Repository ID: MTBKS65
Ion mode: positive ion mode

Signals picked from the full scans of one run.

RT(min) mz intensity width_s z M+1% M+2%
49.23 811.903 1.1e4 30 - - -
49.23 657.265 9.6e3 15 - - -
49.25 188.019 2.6e4 30 - - -
49.25 363.181 2.4e4 72 - - -
49.28 189.015 2.0e4 30 - - -
49.28 405.447 9.5e3 61 - - -
49.31 311.994 1.2e4 26 - - -
49.31 1118.764 8.0e3 15 - - -
49.31 190.013 6.4e3 13 - - -
49.34 541.281 2.5e4 16 - - -
49.34 363.188 9.1e3 18 - - -
49.34 1139.732 7.0e3 30 - - -
49.34 307.994 5.7e3 10 - - -
49.36 382.029 3.6e4 15 - - -
49.36 327.271 2.6e4 20 - - -
49.36 777.233 8.8e3 23 - - -
49.36 189.020 7.5e3 21 - - -
49.39 308.000 3.0e4 23 - - -
49.39 1139.696 8.7e3 21 - - -
49.39 666.603 8.6e3 13 - - -
49.42 188.017 2.4e4 25 - - -
49.42 551.854 1.6e4 20 - - -
49.42 304.646 1.1e4 20 - - -
49.42 363.672 1.0e4 48 - - -
49.42 562.362 7.9e3 13 - - -
49.44 223.509 9.7e3 20 - - -
49.50 327.271 3.2e4 8 - - -
49.50 189.015 1.7e4 18 - - -
49.50 117.589 1.6e4 12 - - -
49.50 1121.732 1.2e4 10 - - -
49.50 1100.713 1.2e4 53 - - -
49.50 984.590 8.6e3 10 - - -
49.50 236.171 4.7e3 15 - - -
49.53 309.997 2.8e4 20 - - -
49.53 728.332 1.1e4 118 - - -
49.53 702.266 9.0e3 26 - - -
49.56 345.282 2.0e4 44 - - -
49.56 1139.617 1.4e4 64 - - -
49.56 611.167 1.1e4 8 - - -
49.56 1102.618 1.1e4 59 - - -
49.56 728.350 7.1e3 12 - - -
49.58 403.232 3.6e4 7 - - -
49.58 188.019 2.7e4 31 - - -
49.58 1119.653 1.2e4 43 - - -
49.58 1200.763 9.4e3 10 - - -
49.58 639.556 7.9e3 16 - - -
49.64 610.274 1.6e4 10 - - -
49.64 810.955 9.3e3 36 - - -
49.64 378.019 8.5e3 8 - - -
49.67 727.348 2.7e4 16 - - -
49.67 1014.498 1.2e4 13 - - -
49.69 117.589 1.7e4 18 - - -
49.69 1060.681 1.5e4 54 - - -
49.72 925.271 9.9e3 13 - - -
49.72 363.188 9.6e3 22 - - -
49.72 1102.740 9.2e3 10 - - -
49.72 327.264 7.7e3 20 - - -
49.72 235.167 6.6e3 18 - - -
49.75 1142.657 1.8e4 18 - - -
49.75 982.475 1.3e4 33 - - -
49.75 235.161 7.6e3 25 - - -
49.78 363.171 2.4e4 191 - - -
49.78 1219.779 1.9e4 121 - - -
49.78 1081.609 7.7e3 15 - - -
49.80 223.514 1.1e4 7 - - -
49.80 376.021 9.6e3 16 - - -
49.83 188.016 2.6e4 36 - - -
49.83 777.233 8.2e3 38 - - -
49.86 308.000 3.6e4 21 - - -
49.86 189.018 1.8e4 39 - - -
49.88 1118.650 1.4e4 23 - - -
49.88 850.251 1.4e4 33 - - -
49.88 1104.707 7.5e3 16 - - -
49.91 266.232 2.1e4 54 - - -
49.91 1139.571 1.4e4 139 - - -
49.91 117.591 7.3e3 48 - - -
49.94 236.169 1.1e4 25 - - -
49.94 1102.615 9.6e3 10 - - -
49.97 612.289 1.1e4 66 - - -
49.97 190.013 6.1e3 10 - - -
49.99 561.818 2.5e4 125 - - -
49.99 463.130 1.8e4 33 - - -
49.99 249.206 1.4e4 8 - - -
50.02 1067.643 1.3e4 42 - - -
50.02 1101.627 1.2e4 23 - - -
50.02 811.902 1.1e4 16 - - -
50.02 811.878 7.9e3 44 - - -
50.02 1121.732 7.3e3 16 - - -
50.02 1139.733 7.1e3 18 - - -
50.02 235.161 7.1e3 13 - - -
50.05 308.000 3.3e4 10 - - -
50.10 556.442 2.0e4 13 - - -
50.10 610.296 1.5e4 13 - - -
50.10 363.673 1.1e4 75 - - -
50.10 707.220 9.5e3 13 - - -
50.10 1132.738 9.3e3 7 - - -
50.10 609.324 5.4e3 18 - - -
50.13 812.420 1.2e4 26 - - -
50.13 726.408 9.5e3 31 - - -
50.13 345.282 8.8e3 8 - - -
50.16 309.997 2.6e4 13 - - -
50.16 235.163 1.1e4 23 - - -
50.18 188.019 2.7e4 21 - - -
50.18 593.157 1.3e4 16 - - -
50.24 188.016 2.5e4 57 - - -
50.24 811.903 1.3e4 20 - - -
50.24 1139.695 9.7e3 39 1 94 -
50.24 307.994 5.3e3 16 - - -
50.27 363.181 2.3e4 8 - - -
50.27 376.021 1.8e4 15 - - -
50.29 512.416 2.4e4 11 - - -
50.29 556.174 1.6e4 26 - - -
50.29 641.571 8.5e3 10 - - -
50.32 1218.776 2.6e4 93 - - -
50.32 327.271 1.5e4 49 - - -
50.32 1119.650 1.3e4 70 - - -
50.32 1361.266 1.1e4 10 - - -
50.32 405.447 1.1e4 44 - - -
50.32 1107.672 8.7e3 15 - - -
50.35 1161.733 9.6e3 11 - - -
50.35 1065.567 6.2e3 10 - - -
50.38 986.605 1.6e4 20 1 60 -
50.38 189.019 1.5e4 8 - - -
50.38 378.018 1.4e4 29 - - -
50.40 309.997 3.5e4 16 - - -
50.40 609.238 1.5e4 55 - - -
50.40 562.363 1.0e4 38 - - -
50.40 1140.580 8.9e3 26 - - -
50.40 363.683 7.5e3 31 - - -
50.40 1123.508 7.3e3 26 - - -
50.40 363.164 7.0e3 21 - - -
50.43 188.019 2.9e4 33 - - -
50.43 629.193 2.9e4 118 - - -
50.43 1100.714 1.3e4 11 - - -
50.43 304.646 9.0e3 33 - - -
50.46 189.018 1.9e4 42 - - -
50.46 117.589 1.5e4 34 - - -
50.46 1124.538 1.3e4 37 - - -
50.46 742.356 1.0e4 7 - - -
50.46 540.593 9.3e3 16 - - -
50.46 376.051 7.8e3 67 - - -
50.46 537.149 7.8e3 24 - - -
50.48 380.040 2.1e4 23 - - -
50.48 311.995 1.1e4 91 - - -
50.48 611.167 8.8e3 18 - - -
50.51 468.389 3.4e4 11 - - -
50.51 304.641 2.4e4 526 - - -
50.54 482.405 1.4e4 8 - - -
50.57 610.272 2.1e4 13 - - -
50.57 810.454 1.1e4 77 2 56 -
50.57 1132.738 1.1e4 16 - - -
50.57 1118.764 7.3e3 15 - - -
50.59 235.165 3.1e4 23 1 28 -
50.59 363.188 8.1e3 13 - - -
50.62 430.371 3.1e4 59 - - -
50.62 729.369 1.2e4 62 - - -
50.62 378.049 1.0e4 77 - - -
50.62 117.591 8.0e3 21 - - -
50.65 630.191 1.6e4 126 - - -
50.67 1044.658 1.1e4 28 - - -
50.67 614.484 6.9e3 10 - - -
50.70 189.015 2.0e4 36 - - -
50.70 424.363 1.7e4 13 - - -
50.70 810.939 1.7e4 39 - - -
50.70 377.047 1.5e4 47 - - -
50.70 235.173 1.4e4 95 - - -
50.70 304.636 1.4e4 88 - - -
50.70 1370.378 1.2e4 15 - - -
50.70 304.646 1.2e4 23 - - -
50.70 811.874 7.6e3 20 - - -
50.73 644.591 2.4e4 21 - - -
50.73 189.020 8.3e3 19 - - -
50.73 611.263 7.5e3 11 - - -
50.75 1200.763 8.7e3 13 - - -
50.78 1043.656 1.8e4 24 - - -
50.78 117.590 1.5e4 39 - - -
50.78 1102.618 1.1e4 18 - - -
50.78 927.269 1.1e4 18 - - -
50.78 223.516 1.0e4 16 - - -
50.78 223.519 9.9e3 28 - - -
50.78 223.513 9.3e3 16 - - -
50.81 562.362 8.5e3 18 - - -
50.81 125.347 8.2e3 36 - - -
50.81 379.048 7.4e3 33 - - -
50.81 377.050 6.4e3 23 - - -
50.84 188.019 3.3e4 31 - - -
50.84 541.281 2.1e4 15 - - -
50.84 1297.368 1.5e4 20 - - -
50.86 493.117 3.0e4 78 - - -
50.86 363.181 2.3e4 77 - - -
50.86 470.357 1.4e4 44 - - -
50.86 970.610 1.3e4 16 - - -
50.86 1371.379 1.2e4 16 - - -
50.86 1140.702 7.7e3 11 - - -
50.89 189.015 1.7e4 10 - - -
50.89 609.238 1.3e4 16 - - -
50.89 304.645 1.2e4 20 - - -
50.89 777.231 1.0e4 10 - - -
50.89 1101.767 9.8e3 26 - - -
50.89 696.349 9.1e3 13 - - -
50.92 188.017 2.8e4 33 - - -
50.92 703.213 1.6e4 65 - - -
50.92 658.511 1.5e4 18 - - -
50.92 380.337 1.4e4 10 - - -
50.95 1121.639 7.7e3 8 - - -
50.97 850.252 1.9e4 99 - - -
50.97 189.018 1.9e4 23 - - -
50.97 117.589 1.6e4 23 - - -
50.97 1125.760 1.1e4 82 - - -
51.00 1105.668 3.4e4 93 1 64 -
51.00 377.032 2.1e4 161 - - -
51.00 1067.644 1.7e4 21 - - -
51.00 726.480 9.2e3 16 - - -
51.03 818.413 2.2e4 23 - - -
51.03 235.166 2.1e4 13 - - -
51.03 1123.793 1.1e4 70 - - -
51.05 1060.682 2.1e4 98 - - -
51.05 189.015 1.9e4 21 - - -
51.05 1072.310 1.0e4 11 - - -
51.05 363.164 1.0e4 16 - - -
51.05 1101.633 9.9e3 21 - - -
51.05 189.020 8.9e3 11 - - -
51.05 611.167 8.4e3 23 - - -
51.08 611.264 8.0e3 13 - - -
51.13 738.479 2.3e4 16 - - -
51.13 612.290 1.5e4 21 - - -
51.13 811.441 8.7e3 15 - - -
51.16 189.018 1.9e4 39 - - -
51.16 376.021 1.3e4 20 - - -
51.16 374.569 1.3e4 23 - - -
51.19 117.589 1.6e4 16 - - -
51.19 1121.640 7.5e3 15 - - -
51.22 1000.289 1.6e4 57 - - -
51.24 188.020 2.8e4 6 - - -
51.24 727.303 6.3e3 26 - - -
51.27 188.017 2.6e4 28 - - -
51.27 405.209 8.0e3 8 - - -
51.30 811.903 1.4e4 83 - - -
51.30 235.161 7.8e3 15 - - -
51.33 777.233 1.2e4 16 - - -
51.33 1371.380 1.2e4 11 - - -
51.38 430.371 3.6e4 23 - - -
51.38 405.196 1.5e4 21 - - -
51.38 1119.648 1.4e4 11 - - -
51.38 223.517 1.1e4 15 - - -
51.38 579.270 9.8e3 13 - - -
51.41 376.022 2.3e4 10 - - -
51.41 1124.538 1.9e4 80 - - -
51.41 378.018 1.6e4 51 - - -
51.41 555.175 1.4e4 20 - - -
51.41 1107.676 1.4e4 10 - - -
51.41 223.519 1.2e4 31 - - -
51.41 304.646 1.2e4 16 - - -
51.41 852.249 1.1e4 46 - - -
51.43 188.019 3.6e4 18 - - -
51.43 607.265 3.3e4 225 - - -
51.43 924.271 2.9e4 109 - - -
51.43 968.595 2.3e4 18 - - -
51.43 658.510 1.6e4 16 - - -
51.43 796.522 1.3e4 7 - - -
51.43 1061.687 1.2e4 13 - - -
51.46 235.165 2.1e4 20 - - -
51.46 223.523 1.5e4 13 - - -
51.46 1118.652 1.4e4 83 - - -
51.46 1067.645 1.4e4 15 - - -
51.46 1140.579 1.4e4 63 - - -
51.49 704.210 1.5e4 18 - - -
51.49 1044.657 1.5e4 21 - - -
51.49 381.026 9.4e3 31 - - -
51.49 1132.212 7.7e3 8 - - -
51.52 309.997 3.5e4 29 - - -
51.52 1101.614 1.3e4 37 - - -
51.52 1101.632 1.0e4 24 - - -
51.54 188.019 3.0e4 20 - - -
51.54 1287.172 2.4e4 54 - - -
51.54 189.018 2.1e4 20 - - -
51.54 609.315 1.0e4 26 - - -
51.54 562.847 1.0e4 24 - - -
51.54 497.111 8.4e3 10 - - -
51.54 363.683 6.4e3 7 - - -
51.57 940.481 1.7e4 34 - - -
51.57 117.590 1.4e4 67 - - -
51.57 1146.330 1.3e4 26 1 108 -
51.57 611.168 1.1e4 8 - - -
51.57 728.333 1.1e4 18 - - -
51.60 614.484 1.8e4 16 - - -
51.62 376.021 2.1e4 13 - - -
51.62 1125.760 1.5e4 162 - - -
51.62 378.048 1.2e4 39 - - -
51.62 810.336 9.6e3 11 - - -
51.65 810.437 2.0e4 57 - - -
51.65 667.607 1.7e4 67 - - -
51.65 1221.348 1.5e4 20 1 81 -
51.65 405.447 1.3e4 6 - - -
51.65 1254.538 1.2e4 47 - - -
51.65 1139.577 1.2e4 72 - - -
51.65 657.266 1.2e4 11 - - -
51.65 374.570 1.0e4 18 - - -
51.65 519.138 1.0e4 10 - - -
51.65 537.149 1.0e4 28 - - -
51.65 117.591 8.6e3 33 - - -
51.68 811.402 2.7e4 51 - - -
51.68 999.290 1.8e4 29 - - -
51.68 1107.705 1.5e4 15 - - -
51.71 470.357 1.3e4 28 - - -
51.71 608.268 1.3e4 38 - - -
51.73 380.022 3.0e4 396 - - -
51.73 727.394 1.4e4 178 - - -
51.76 818.915 2.2e4 20 - - -
51.76 1361.264 1.5e4 13 - - -
51.76 359.751 1.2e4 13 - - -
51.76 223.521 1.1e4 8 - - -
51.76 1101.613 8.0e3 15 - - -
51.79 188.020 3.0e4 8 - - -
51.79 625.276 2.5e4 88 - - -
51.79 304.634 2.0e4 62 - - -
51.79 926.269 1.6e4 122 - - -
51.79 235.165 1.5e4 13 - - -
51.79 1142.659 1.5e4 33 - - -
51.79 812.420 1.3e4 29 - - -
51.79 1121.732 1.0e4 57 - - -
51.81 377.046 1.4e4 19 - - -
51.81 304.636 1.3e4 21 - - -
51.81 363.189 1.0e4 13 - - -
51.81 363.187 9.1e3 29 - - -
51.84 188.019 3.3e4 15 - - -
51.84 376.022 2.5e4 11 - - -
51.84 189.018 2.1e4 34 - - -
51.84 609.238 2.0e4 50 - - -
51.84 1123.793 1.5e4 25 1 69 -
51.84 729.369 1.3e4 77 - - -
51.84 1288.174 1.3e4 62 - - -
51.84 1298.364 1.2e4 26 - - -
51.84 304.646 1.1e4 29 - - -
51.84 1318.292 8.8e3 11 - - -
51.87 570.458 2.5e4 28 - - -
51.87 780.527 1.6e4 6 - - -
51.87 792.442 1.1e4 15 - - -
51.87 657.266 1.0e4 11 - - -
51.90 641.271 1.8e4 64 - - -
51.90 1126.613 9.5e3 37 - - -
51.92 1148.326 1.8e4 13 - - -
51.92 555.175 1.5e4 11 - - -
51.92 704.210 1.1e4 28 - - -
51.95 309.997 3.4e4 10 - - -
51.95 1100.714 1.4e4 95 - - -
51.95 562.363 1.2e4 64 - - -
51.95 561.803 7.6e3 13 - - -
51.95 363.683 6.2e3 21 - - -
51.98 776.233 2.5e4 82 - - -
51.98 1294.366 2.2e4 29 - - -
51.98 998.289 1.6e4 52 - - -
51.98 1253.533 1.6e4 75 - - -
51.98 379.046 1.4e4 26 - - -
51.98 1221.347 1.4e4 28 - - -
52.00 1014.499 3.4e4 137 1 84 -
52.00 1286.170 2.5e4 108 - - -
52.00 526.431 2.1e4 18 - - -
52.00 189.019 2.1e4 12 - - -
52.00 1061.684 1.4e4 13 - - -
52.03 188.019 3.3e4 20 - - -
52.03 925.272 2.4e4 75 - - -
52.03 1083.688 1.8e4 39 - - -
52.03 866.461 1.5e4 18 - - -
52.03 190.017 5.7e3 10 - - -
52.09 1369.383 2.4e4 36 - - -
52.09 1146.329 1.6e4 34 1 81 -
52.09 1132.209 1.4e4 21 2 73 -
52.09 610.306 1.2e4 93 - - -
52.09 609.315 7.8e3 23 - - -
52.11 304.636 1.8e4 26 - - -
52.11 1074.305 1.5e4 7 - - -
52.11 235.174 1.5e4 60 - - -
52.11 117.589 1.4e4 67 - - -
52.11 728.331 1.1e4 28 - - -
52.14 223.528 1.0e4 16 - - -
52.14 626.278 9.8e3 16 - - -
52.14 810.955 9.2e3 39 - - -
52.14 611.263 9.2e3 38 - - -
52.17 117.589 1.5e4 23 - - -
52.17 223.525 1.1e4 11 - - -
52.17 667.175 8.5e3 21 - - -
52.20 541.281 2.1e4 23 - - -
52.20 1495.795 2.0e4 79 - - -
52.20 539.625 1.9e4 25 - - -
52.20 1036.430 1.8e4 10 - - -
52.20 359.742 1.7e4 16 - - -
52.20 391.274 1.3e4 18 - - -
52.20 1107.705 1.3e4 31 - - -
52.22 810.454 8.9e3 94 - - -
52.25 482.405 2.3e4 28 - - -
52.25 188.021 1.6e4 8 - - -
52.25 1368.383 1.6e4 44 - - -
52.25 377.046 1.6e4 15 - - -
52.25 999.290 1.2e4 36 - - -
52.25 1072.310 1.2e4 13 1 102 -
52.28 1295.367 2.4e4 173 1 106 -
52.28 1361.259 1.8e4 18 - - -
52.28 1140.570 1.3e4 29 - - -
52.28 304.645 1.1e4 33 - - -
